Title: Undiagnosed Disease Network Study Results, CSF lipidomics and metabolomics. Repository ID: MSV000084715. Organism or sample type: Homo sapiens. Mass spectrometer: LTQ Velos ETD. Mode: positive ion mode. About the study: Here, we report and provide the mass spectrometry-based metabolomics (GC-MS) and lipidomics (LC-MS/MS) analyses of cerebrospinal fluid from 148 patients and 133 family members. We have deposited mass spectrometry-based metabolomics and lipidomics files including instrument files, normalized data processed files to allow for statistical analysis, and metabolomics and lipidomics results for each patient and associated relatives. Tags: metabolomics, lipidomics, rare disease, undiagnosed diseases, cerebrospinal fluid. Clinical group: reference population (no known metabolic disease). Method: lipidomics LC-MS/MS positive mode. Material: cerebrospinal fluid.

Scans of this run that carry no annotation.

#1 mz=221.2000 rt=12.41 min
{204.182, 132}
{203.226, 1000}
{193.172, 148}
{179.131, 290}
{165.199, 123}
{163.192, 199}
{162.093, 71}
{151.096, 88}
{125.088, 48}
{113.082, 69}

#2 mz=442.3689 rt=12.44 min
{433.841, 117}
{425.215, 824}
{424.325, 1000}
{407.141, 89}
{406.177, 125}
{399.332, 123}
{398.143, 71}
{397.351, 106}
{396.249, 79}
{384.285, 120}
{383.095, 210}
{382.175, 378}
{379.181, 118}
{369.270, 240}
{368.403, 239}
{357.170, 346}
{329.219, 67}
{315.168, 73}
{313.203, 238}
{312.149, 103}
{310.945, 109}
{232.144, 68}

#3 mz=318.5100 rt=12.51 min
{301.237, 1000}
{300.196, 142}
{283.180, 62}
{263.117, 69}
{259.112, 81}
{257.974, 68}
{255.184, 41}
{243.139, 41}
{213.164, 65}
{169.166, 81}
{157.179, 319}
{99.111, 190}

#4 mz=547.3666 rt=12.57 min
{538.648, 85}
{530.388, 1000}
{529.428, 953}
{528.731, 206}
{515.461, 88}
{512.401, 76}
{511.349, 110}
{503.277, 84}
{489.288, 243}
{487.256, 215}
{473.416, 63}
{471.362, 70}
{469.233, 58}
{465.098, 80}
{462.356, 63}
{461.224, 59}
{459.405, 101}
{458.670, 89}
{435.258, 79}
{417.293, 150}
{210.222, 88}
{184.189, 67}

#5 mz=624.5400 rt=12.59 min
{607.509, 253}
{606.454, 49}
{467.352, 1000}
{466.743, 67}
{327.184, 606}
{273.268, 93}
{221.205, 62}
{177.073, 71}
{133.073, 50}

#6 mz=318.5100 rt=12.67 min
{301.165, 1000}
{300.035, 136}
{283.202, 80}
{275.174, 45}
{259.171, 75}
{243.157, 55}
{213.181, 44}
{183.138, 55}
{169.167, 148}
{165.185, 42}
{157.064, 261}
{143.156, 67}
{137.128, 40}
{123.134, 48}
{115.099, 49}
{113.122, 53}
{109.143, 49}
{101.100, 70}
{99.041, 137}

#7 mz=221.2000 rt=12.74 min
{204.177, 164}
{203.260, 1000}
{179.207, 134}
{175.126, 219}
{165.093, 57}
{159.191, 87}
{151.127, 72}
{147.193, 57}
{137.127, 65}
{135.163, 43}
{133.104, 69}
{125.094, 93}

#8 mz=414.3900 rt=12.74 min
{414.386, 623}
{357.321, 66}
{314.298, 109}
{313.295, 1000}
{312.291, 316}
{301.142, 62}
{273.263, 324}
{272.260, 174}
{256.237, 160}
{255.233, 94}

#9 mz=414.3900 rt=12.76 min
{357.381, 85}
{314.289, 158}
{313.353, 1000}
{273.313, 153}
{272.308, 89}

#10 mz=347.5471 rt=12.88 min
{331.209, 141}
{330.230, 315}
{329.215, 440}
{313.238, 61}
{311.158, 43}
{303.192, 57}
{292.131, 212}
{291.131, 1000}
{289.229, 64}
{288.113, 56}
{287.095, 134}
{285.276, 52}
{262.981, 58}
{235.146, 69}
{151.163, 40}

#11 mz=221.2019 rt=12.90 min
{221.205, 1000}
{204.215, 23}
{203.145, 191}
{179.105, 35}
{177.142, 9}
{175.206, 40}
{165.202, 25}
{163.155, 41}
{162.012, 21}
{151.053, 9}
{137.178, 15}
{121.119, 11}

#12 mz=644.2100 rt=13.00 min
{627.408, 132}
{626.363, 45}
{609.167, 176}
{595.096, 1000}
{594.097, 113}
{459.314, 48}
{447.109, 131}
{446.091, 48}
{445.083, 47}
{373.083, 227}
{372.085, 102}
{371.052, 128}
{357.143, 118}
{355.070, 53}
{225.088, 63}
{223.014, 94}

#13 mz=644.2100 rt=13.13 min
{635.514, 88}
{627.463, 1000}
{626.447, 274}
{625.672, 100}
{609.307, 213}
{608.269, 100}
{595.217, 546}
{594.429, 58}
{586.093, 105}
{584.365, 107}
{570.367, 89}
{564.305, 67}
{559.120, 140}
{528.396, 68}
{514.234, 125}
{459.319, 153}
{447.146, 74}
{445.175, 71}
{373.060, 82}
{371.097, 79}
{311.335, 81}
{225.083, 52}

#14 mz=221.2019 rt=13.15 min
{221.199, 1000}
{204.261, 26}
{203.133, 217}
{179.177, 16}
{177.202, 16}
{165.099, 33}
{164.210, 12}
{163.169, 34}
{151.193, 13}
{121.135, 16}
{113.080, 15}

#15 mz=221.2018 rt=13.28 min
{219.143, 55}
{204.162, 164}
{203.063, 1000}
{179.165, 164}
{175.228, 254}
{163.167, 177}
{162.041, 79}
{161.149, 207}
{151.066, 82}
{136.120, 90}
{135.094, 57}
{125.049, 46}
{111.078, 48}
{109.134, 91}

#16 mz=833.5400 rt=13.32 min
{816.736, 223}
{815.462, 454}
{814.412, 122}
{773.521, 121}
{748.341, 107}
{703.566, 92}
{689.399, 535}
{625.298, 258}
{607.170, 316}
{591.478, 209}
{581.256, 157}
{573.411, 250}
{563.249, 224}
{551.340, 102}
{533.225, 306}
{505.284, 98}
{489.113, 540}
{401.213, 161}
{356.128, 98}
{327.381, 179}
{298.964, 1000}
{281.015, 100}

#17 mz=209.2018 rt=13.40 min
{192.183, 154}
{191.118, 1000}
{177.089, 42}
{167.149, 448}
{163.191, 74}
{153.141, 141}
{152.158, 346}
{151.183, 129}
{149.023, 362}
{139.154, 230}
{135.171, 67}
{124.163, 133}
{123.043, 79}
{113.127, 73}
{110.124, 42}
{109.084, 48}

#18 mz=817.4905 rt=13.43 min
{575.498, 50}
{557.493, 277}
{535.514, 294}
{283.002, 1000}

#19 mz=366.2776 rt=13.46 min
{348.280, 50}
{229.228, 169}
{211.164, 280}
{121.015, 1000}
{89.021, 50}

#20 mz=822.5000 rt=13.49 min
{766.534, 355}
{765.515, 44}
{604.387, 499}
{586.349, 1000}
{386.158, 141}
{382.160, 103}
{368.174, 194}
{325.151, 60}

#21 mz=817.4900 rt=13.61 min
{800.692, 45}
{799.687, 63}
{575.434, 60}
{557.441, 262}
{535.512, 279}
{282.971, 1000}

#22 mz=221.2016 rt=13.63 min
{204.186, 125}
{203.159, 1000}
{179.232, 123}
{175.225, 210}
{163.101, 163}
{161.162, 168}
{159.154, 43}
{147.143, 68}
{137.157, 68}
{113.142, 67}
{109.064, 98}

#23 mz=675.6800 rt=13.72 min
{338.344, 109}
{186.078, 151}
{185.077, 270}
{184.074, 1000}

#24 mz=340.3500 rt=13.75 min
{323.330, 1000}
{322.349, 966}
{305.314, 490}
{304.337, 463}
{269.327, 48}
{241.264, 58}
{164.179, 42}

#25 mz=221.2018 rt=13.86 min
{204.106, 164}
{203.084, 1000}
{193.177, 73}
{189.201, 56}
{185.240, 47}
{179.152, 215}
{177.215, 134}
{165.189, 119}
{163.183, 189}
{161.100, 165}
{159.128, 63}
{151.121, 90}
{149.076, 56}
{147.146, 60}
{137.043, 54}
{136.160, 63}
{125.043, 95}
{113.009, 63}

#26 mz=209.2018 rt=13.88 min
{192.170, 191}
{191.091, 1000}
{182.181, 334}
{177.130, 65}
{173.120, 49}
{167.165, 389}
{163.178, 82}
{153.169, 186}
{151.200, 74}
{149.114, 306}
{139.135, 225}
{135.113, 46}
{124.116, 41}
{121.136, 43}
{113.063, 72}
{111.032, 46}

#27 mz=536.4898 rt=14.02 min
{519.294, 518}
{379.928, 40}
{379.272, 1000}
{273.229, 42}
{239.107, 433}
{133.124, 48}

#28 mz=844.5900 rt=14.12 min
{826.833, 130}
{819.270, 92}
{812.789, 78}
{800.079, 164}
{798.712, 89}
{788.420, 1000}
{787.409, 171}
{784.299, 96}
{776.006, 114}
{765.416, 55}
{761.214, 104}
{759.623, 103}
{731.474, 87}
{730.595, 91}
{707.308, 74}
{644.378, 175}
{629.433, 52}
{626.355, 327}
{580.765, 136}
{563.794, 95}
{457.290, 59}
{408.352, 132}

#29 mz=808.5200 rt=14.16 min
{808.517, 1000}
{590.349, 98}
{589.346, 138}
{588.344, 46}
{372.181, 50}
{371.178, 180}
{370.175, 191}
{242.161, 34}
{241.157, 49}
{220.179, 34}
{219.175, 54}
{153.011, 10}
{152.007, 98}

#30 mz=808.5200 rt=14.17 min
{590.353, 529}
{589.363, 1000}
{588.370, 358}
{372.160, 81}
{371.162, 328}
{370.152, 369}
{241.166, 60}
